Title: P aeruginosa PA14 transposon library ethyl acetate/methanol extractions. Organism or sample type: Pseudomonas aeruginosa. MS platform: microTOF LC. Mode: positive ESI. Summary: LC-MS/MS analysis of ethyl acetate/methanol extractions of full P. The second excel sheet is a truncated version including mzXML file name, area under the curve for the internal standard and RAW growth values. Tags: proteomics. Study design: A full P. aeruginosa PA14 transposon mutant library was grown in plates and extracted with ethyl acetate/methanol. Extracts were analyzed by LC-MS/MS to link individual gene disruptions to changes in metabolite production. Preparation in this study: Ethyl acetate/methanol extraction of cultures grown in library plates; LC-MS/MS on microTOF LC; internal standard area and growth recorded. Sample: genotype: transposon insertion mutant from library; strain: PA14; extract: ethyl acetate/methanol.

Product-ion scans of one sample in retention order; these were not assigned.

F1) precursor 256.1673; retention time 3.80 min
```
130.0644=73
145.0498=50
146.0603=58
147.0641=55
156.0816=40
158.0567=237
159.0685=491
160.0750=226
162.0527=222
170.0638=69
171.0648=41
172.0752=288
173.0830=88
174.0572=84
175.0622=259
176.0705=37
183.0661=261
184.0751=813
185.0833=220
186.0594=365
188.0727=77
196.0765=58
197.0805=51
198.0912=999
199.0977=132
200.1111=44
201.0771=48
212.1062=250
226.1207=92
240.1388=81
254.1465=51
256.1702=145
```

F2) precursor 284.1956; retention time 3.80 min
```
90.0329=99
128.0369=93
143.0739=233
146.0474=150
156.0816=118
158.0548=105
159.0667=875
160.0726=150
162.0509=105
170.0541=160
172.0707=354
174.0473=128
175.0588=402
176.0661=121
183.0683=214
184.0747=639
185.0822=102
186.0526=198
188.0798=201
191.0373=99
198.0901=999
199.0935=109
200.0710=169
202.0779=156
210.0879=112
211.9583=137
222.0084=83
223.0120=83
230.1019=105
240.1391=198
240.2352=105
241.1445=105
241.9302=99
254.1566=112
268.2214=115
284.1966=160
```

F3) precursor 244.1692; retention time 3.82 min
```
159.0672=867
160.0715=126
168.0784=57
172.0739=261
173.0817=60
175.0624=106
184.0758=332
185.0812=130
242.1546=220
244.1708=999
```

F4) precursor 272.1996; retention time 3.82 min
```
130.0693=15
158.0603=21
159.0672=312
160.0693=52
168.0809=32
170.0625=12
172.0761=177
173.0817=27
175.0621=20
184.0745=246
185.0826=167
186.0884=48
187.0940=22
198.0954=28
199.0967=17
214.1263=11
270.1844=334
272.2015=999
```

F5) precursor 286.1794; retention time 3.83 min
```
92.0459=58
130.0669=107
132.0419=52
146.0663=63
154.0657=57
156.0818=92
158.0601=250
159.0679=999
160.0699=139
162.0539=336
163.0704=74
168.0817=74
170.0568=72
172.0738=349
173.0804=127
175.0624=623
176.0694=120
183.0749=109
184.0753=302
185.0806=244
186.0739=80
188.0672=229
198.0921=312
199.1002=175
200.0746=48
201.1048=50
202.0863=55
205.9786=43
212.1161=47
228.1435=52
240.1363=43
254.1568=77
268.1576=102
270.1889=406
284.2038=167
286.1805=723
```

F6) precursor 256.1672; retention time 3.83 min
```
102.0387=61
132.0346=59
144.0745=73
146.0583=176
147.0690=68
154.0736=68
158.0629=73
159.0687=557
160.0688=81
161.0742=68
162.0546=78
167.1409=54
168.0858=100
172.0743=193
172.1637=78
173.0826=151
175.0614=999
176.0704=103
177.1250=56
182.0622=95
183.0688=132
184.0717=400
185.0830=293
185.1716=51
186.0585=486
188.0707=254
189.0866=73
193.0780=73
196.0743=73
198.0942=81
199.1027=68
200.0710=139
212.0905=56
214.0938=56
224.1082=78
256.1641=156
```

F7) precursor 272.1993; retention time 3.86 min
```
158.0620=14
159.0686=338
160.0724=61
168.0822=42
170.0628=20
172.0742=145
173.0805=44
175.0639=24
184.0751=183
185.0817=163
186.0887=45
198.0956=29
199.1008=11
256.1631=10
270.1874=285
272.2017=999
```

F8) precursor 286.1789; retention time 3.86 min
```
117.0744=45
128.0444=58
132.0421=49
144.0441=46
146.0631=87
156.0805=87
158.0615=70
159.0666=969
160.0741=293
162.0513=267
172.0749=311
173.0783=46
174.0555=73
175.0618=546
176.0654=44
177.0405=54
183.0662=123
184.0750=426
185.0832=104
186.0625=207
188.0688=91
189.0759=47
196.0779=54
198.0902=318
199.0959=128
200.0745=82
202.0855=57
203.0892=77
211.0781=47
212.1066=168
226.1221=78
240.1368=90
268.1687=58
270.1865=177
284.1997=148
286.1802=999
```

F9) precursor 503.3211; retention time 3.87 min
```
159.0665=38
242.1565=34
244.1709=999
245.1712=197
258.1783=38
260.1640=395
261.1705=59
```

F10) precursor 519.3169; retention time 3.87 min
```
145.0096=31
160.0649=34
162.0548=40
187.1025=35
244.1717=138
245.1755=102
258.1821=44
260.1652=999
261.1674=207
272.2007=97
273.2070=89
274.2112=45
361.6535=39
436.1219=31
```

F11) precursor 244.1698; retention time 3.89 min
```
158.0549=20
159.0672=468
160.0722=54
168.0832=17
172.0760=153
173.0801=20
175.0670=18
184.0757=19
185.0802=21
242.1580=28
244.1698=999
```

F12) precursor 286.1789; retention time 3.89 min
```
105.0742=48
128.0515=56
146.0651=38
147.0662=55
149.0049=33
156.0826=66
158.0593=111
159.0663=688
160.0745=142
162.0577=150
168.0817=45
170.0608=37
172.0773=105
173.0783=111
174.0506=101
175.0609=138
176.0655=35
183.0689=140
184.0739=367
185.0795=74
186.0768=110
188.0678=69
198.0925=205
199.0934=49
200.0766=36
201.0730=40
202.0746=32
210.0844=32
212.1117=58
226.1181=85
227.1337=35
240.1393=54
255.1537=37
270.1855=100
284.1993=237
286.1786=999
```

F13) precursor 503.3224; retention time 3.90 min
```
111.1174=60
147.0738=90
153.1284=190
171.1354=299
185.0936=84
203.0525=76
226.2603=71
240.0800=68
242.1501=92
243.1445=90
244.1680=999
245.1633=98
249.9169=54
251.1780=81
260.1678=339
261.1718=106
290.9131=62
331.0085=95
357.1336=60
369.8691=52
391.1364=100
396.9996=84
412.6840=87
487.0591=60
```

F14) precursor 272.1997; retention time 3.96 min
```
158.0594=16
159.0675=380
160.0722=48
168.0802=20
172.0761=172
173.0818=48
175.0618=29
184.0748=163
185.0813=104
186.0892=71
198.0903=37
270.1862=450
272.2018=999
```

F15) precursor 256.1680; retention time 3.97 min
```
107.0830=60
129.0551=52
130.0717=54
133.0472=56
139.9651=67
144.0438=73
145.0554=75
146.0599=213
147.0660=67
154.0656=62
155.0641=64
159.0659=999
160.0731=58
168.0899=97
170.0701=52
172.0747=258
174.0539=129
175.0603=451
176.1084=58
177.0316=45
182.0622=41
183.0612=101
184.0741=503
185.0835=206
186.0534=864
187.0934=67
188.0708=415
196.1099=41
197.0751=60
198.0965=122
199.0725=62
200.0752=122
217.9297=69
256.1682=658
```

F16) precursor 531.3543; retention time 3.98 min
```
198.8688=49
199.1116=39
210.8370=41
229.1518=43
237.0672=52
244.1662=47
245.1732=39
258.1835=80
260.1668=348
261.1679=124
270.1844=999
271.1848=299
272.2007=863
273.2000=321
274.1768=169
276.0504=39
304.1388=37
317.0908=47
324.1327=72
333.9838=54
389.1266=70
418.1794=49
435.2163=70
436.2941=97
447.2125=37
482.1898=72
```

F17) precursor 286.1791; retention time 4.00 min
```
116.0487=38
120.0445=40
130.0623=47
144.0437=39
145.0502=32
146.0577=105
147.0627=50
158.0612=143
159.0665=781
160.0725=153
162.0540=246
172.0746=277
173.0829=86
174.0560=73
175.0596=271
176.0652=60
180.0721=25
183.0667=258
184.0745=324
185.0787=99
186.0867=152
187.0598=42
188.0672=108
189.0764=48
196.0815=51
198.0915=388
199.0925=65
202.0858=40
212.1103=64
214.1236=32
226.1156=63
255.1489=31
268.1725=46
270.1834=35
284.1997=82
286.1800=999
```

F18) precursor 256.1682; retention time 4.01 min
```
120.0375=68
140.0479=52
142.1223=50
144.0437=47
146.0597=301
147.0677=82
158.0627=134
159.0652=492
160.0697=157
162.0543=130
169.0828=52
170.0637=50
172.0737=371
173.0790=209
174.0517=256
175.0612=999
176.0699=44
183.0696=47
184.0761=310
185.0811=124
186.0548=884
188.0686=193
189.0688=52
195.1112=42
197.0928=50
198.0917=130
199.1155=71
200.0781=129
202.0896=355
209.0727=52
212.0881=44
212.2552=54
213.1104=40
214.0793=56
253.2590=57
256.1672=372
```

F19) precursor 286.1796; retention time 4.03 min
```
116.0520=26
130.0642=27
144.0457=35
146.0584=98
147.0638=34
156.0861=34
158.0599=125
159.0675=829
160.0708=155
162.0517=137
171.0611=34
172.0745=173
173.0845=49
174.0542=73
175.0614=370
176.0645=77
183.0666=113
184.0738=400
185.0818=150
186.0719=37
188.0717=95
189.0719=27
198.0904=456
199.0970=105
200.0714=60
201.0815=49
202.0856=40
212.1060=48
226.1211=37
227.1235=46
240.1365=44
241.1503=32
256.1665=31
270.1839=39
284.1993=75
286.1799=999
```

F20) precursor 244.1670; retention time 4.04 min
```
119.0895=69
120.0444=56
132.0856=48
147.0657=84
159.0661=685
161.0092=79
172.0713=107
173.0761=66
184.0762=76
186.0653=64
188.0708=74
226.2598=69
240.1486=56
242.1445=87
244.1670=999
```

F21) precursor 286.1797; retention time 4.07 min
```
116.0461=25
118.0623=31
130.0650=50
146.0591=71
156.0901=32
158.0594=137
159.0655=803
160.0723=136
162.0555=265
170.0569=44
172.0754=215
173.0822=52
174.0567=59
175.0599=306
176.0680=58
183.0662=70
184.0745=478
185.0800=98
186.0878=207
188.0698=174
196.0706=61
197.0816=58
198.0901=548
199.0967=143
200.0818=50
202.0852=72
210.0914=26
212.1055=119
213.1104=47
226.1249=25
240.1434=50
254.1612=26
268.1624=39
270.1873=77
284.1985=55
286.1792=999
```

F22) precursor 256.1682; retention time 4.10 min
```
118.0624=48
132.0857=53
133.0544=54
134.0562=58
142.0616=43
146.0572=122
147.0701=165
150.1350=56
154.0670=64
158.0589=46
159.0680=725
160.0668=54
161.0740=54
166.1451=45
172.0129=50
172.0734=535
173.0825=61
174.0537=184
175.0625=999
177.0315=53
184.0766=541
185.0817=306
186.0565=890
187.0652=48
188.0745=202
189.0775=112
190.0693=62
196.0740=45
197.0749=48
198.0901=109
198.9170=45
199.0934=176
200.0684=266
202.0860=78
213.0732=54
256.1689=916
```

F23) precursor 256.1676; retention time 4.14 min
```
130.0642=92
133.0494=41
146.0577=233
147.0677=207
157.0864=42
159.0665=583
160.0720=50
162.0486=41
168.0783=85
172.0754=185
174.0556=53
175.0621=999
184.0754=449
185.0814=195
186.0582=334
188.0680=205
189.0738=56
198.0967=47
202.0904=48
244.0562=33
256.1676=442
```

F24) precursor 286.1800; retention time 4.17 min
```
130.0674=20
144.0477=27
146.0603=49
147.0640=28
156.0799=31
158.0596=132
159.0669=585
160.0728=84
162.0547=171
171.0705=18
172.0758=166
173.0818=46
174.0546=35
175.0611=162
176.0688=50
183.0691=123
184.0745=242
185.0819=165
186.0836=126
188.0682=77
196.0695=21
198.0898=438
199.0935=58
200.0746=47
201.0769=69
202.0832=44
210.0889=28
212.1052=43
226.1242=23
240.1341=64
254.1568=20
270.1850=32
284.2017=71
286.1806=999
```

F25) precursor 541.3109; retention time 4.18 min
```
119.0756=41
166.0300=31
186.0506=39
197.0122=33
258.1862=61
270.1871=999
271.1872=193
272.2009=689
273.2050=84
274.1793=77
280.1637=35
284.1956=96
286.1776=134
287.1847=65
314.7225=33
353.0132=45
357.1811=32
383.1764=36
412.9034=36
435.1624=39
```

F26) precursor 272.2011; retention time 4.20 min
```
159.0677=495
160.0717=73
168.0810=45
172.0754=214
173.0817=65
175.0615=33
184.0764=276
185.0805=148
186.0889=75
198.0898=37
270.1869=441
272.2027=999
```

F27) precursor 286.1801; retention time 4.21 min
```
130.0630=47
145.0527=31
146.0585=101
147.0676=39
156.0763=42
158.0596=127
159.0674=727
160.0738=67
162.0538=224
170.0597=25
172.0740=326
173.0759=44
174.0533=91
175.0622=276
176.0664=86
182.0972=29
183.0675=111
184.0747=340
185.0795=116
186.0863=205
187.0596=27
188.0698=108
197.0842=41
198.0901=503
199.0965=130
200.0835=36
202.0836=44
212.1043=76
214.1187=31
226.1222=74
228.1353=25
240.1362=53
268.1736=35
270.1871=32
284.1999=232
286.1808=999
```

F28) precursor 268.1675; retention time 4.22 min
```
158.0582=32
159.0664=464
160.0710=35
168.0795=166
172.0757=208
173.0839=61
184.0749=999
185.0820=552
186.0892=106
198.0914=100
```

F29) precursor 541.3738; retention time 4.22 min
```
185.0784=69
270.1853=999
271.1881=304
272.2019=789
273.2017=69
274.1862=62
286.1786=54
290.0544=32
```

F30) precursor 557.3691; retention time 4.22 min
```
131.0037=65
159.0702=48
162.0543=67
172.0630=46
174.0587=58
184.0714=48
185.0759=43
230.1264=50
260.1769=46
268.1643=50
270.1838=999
271.1848=173
272.2019=904
273.2056=150
274.1826=65
276.0394=37
280.3024=50
284.1991=119
285.2080=78
286.1813=776
287.1815=89
288.1956=539
289.1977=39
292.1642=41
298.2117=189
341.0092=61
345.1532=52
363.1448=46
366.1024=43
373.0503=43
392.6799=76
398.1555=84
441.1532=46
468.2664=48
481.1959=54
517.8738=52
```

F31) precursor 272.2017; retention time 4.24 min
```
158.0597=19
159.0681=512
160.0716=71
168.0809=65
172.0760=218
173.0794=55
175.0616=30
184.0761=306
185.0820=195
186.0880=86
198.0903=36
270.1871=432
272.2027=999
```

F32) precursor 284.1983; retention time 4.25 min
```
103.0519=46
128.0441=43
130.0612=84
132.0428=94
145.0511=48
146.0596=95
154.0626=41
156.0808=87
158.0573=274
159.0667=999
160.0734=153
162.0556=260
170.0830=43
171.0612=54
172.0727=363
173.0795=121
174.0515=120
175.0625=163
176.0696=122
183.0673=176
184.0752=420
185.0797=189
186.0579=235
188.0720=165
196.0709=46
198.0906=998
199.0959=67
202.0815=108
210.0813=43
212.1080=163
226.1207=153
240.1364=81
244.1702=41
268.1682=87
270.1837=42
284.2003=980
```

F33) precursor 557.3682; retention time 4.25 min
```
151.1128=46
160.0725=32
172.0783=87
177.1078=54
185.0846=36
187.0932=35
188.0622=42
196.0740=33
199.1384=40
217.1304=32
251.1373=54
258.1577=50
260.1630=42
270.1862=977
271.1886=166
272.2019=999
273.2082=66
284.2014=145
285.2069=144
286.1803=783
287.1809=77
288.1938=382
289.2002=123
294.1943=43
298.0902=40
298.2152=160
300.1940=48
303.1056=42
356.0378=53
358.1939=37
382.8522=48
428.4738=33
433.2103=32
488.1140=33
```

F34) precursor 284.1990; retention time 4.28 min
```
130.0638=113
144.0447=63
146.0565=115
156.0803=61
158.0595=304
159.0667=999
160.0733=161
162.0511=203
170.0884=60
171.0728=38
172.0757=342
173.0776=71
174.0556=98
175.0621=250
176.0696=111
183.0679=235
184.0752=556
185.0828=174
186.0638=167
188.0720=98
197.0863=61
198.0908=825
199.0950=145
200.0764=36
202.0848=44
210.0864=37
212.1093=229
226.1223=111
240.1401=95
268.1699=74
```

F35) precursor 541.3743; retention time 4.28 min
```
270.1863=999
271.1879=274
272.2007=742
273.2070=145
```

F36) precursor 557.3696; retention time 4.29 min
```
159.0687=34
173.0766=39
267.0804=39
270.1854=999
271.1893=109
272.2033=707
273.2036=98
284.2062=131
285.2138=44
286.1792=552
287.1869=117
288.1965=432
289.1993=66
298.2113=97
```

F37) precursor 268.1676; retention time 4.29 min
```
158.0609=39
159.0679=574
168.0814=135
172.0760=235
184.0762=999
185.0838=708
186.0906=135
198.0922=113
200.1045=30
```

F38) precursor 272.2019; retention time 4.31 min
```
130.0649=19
158.0580=16
159.0688=489
160.0717=75
168.0807=53
172.0762=211
173.0800=68
175.0633=18
184.0762=289
185.0824=203
186.0898=84
198.0916=31
270.1875=411
272.2036=999
```

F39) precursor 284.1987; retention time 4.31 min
```
120.0428=48
128.0553=55
130.0641=77
132.0452=84
144.0467=38
146.0560=178
156.0784=54
158.0576=294
159.0679=999
160.0751=189
162.0527=289
170.0652=35
172.0767=412
173.0798=114
174.0567=128
175.0627=297
176.0647=47
182.1066=50
183.0665=209
184.0755=609
185.0807=127
186.0573=328
187.0623=53
188.0689=193
189.0720=44
196.0716=51
197.0820=85
198.0913=989
199.0955=155
202.0840=105
212.1090=199
214.1089=38
226.1237=75
240.1384=159
244.1765=49
284.2007=800
```

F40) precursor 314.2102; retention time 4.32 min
```
93.0701=66
132.0421=100
145.0556=64
158.0608=134
159.0672=999
160.0737=140
162.0502=76
170.0776=68
171.0646=66
172.0765=410
174.0549=172
176.0941=78
177.0422=74
183.0659=162
184.0746=304
185.0070=76
185.0764=72
186.0872=126
187.0936=68
188.0759=118
196.0801=138
198.0933=166
199.1007=112
200.0718=80
202.0885=150
203.0891=68
210.0883=70
212.0985=68
226.1194=66
227.0827=132
230.1120=128
296.2063=188
298.2169=240
299.2236=108
301.0899=68
314.2103=945
```
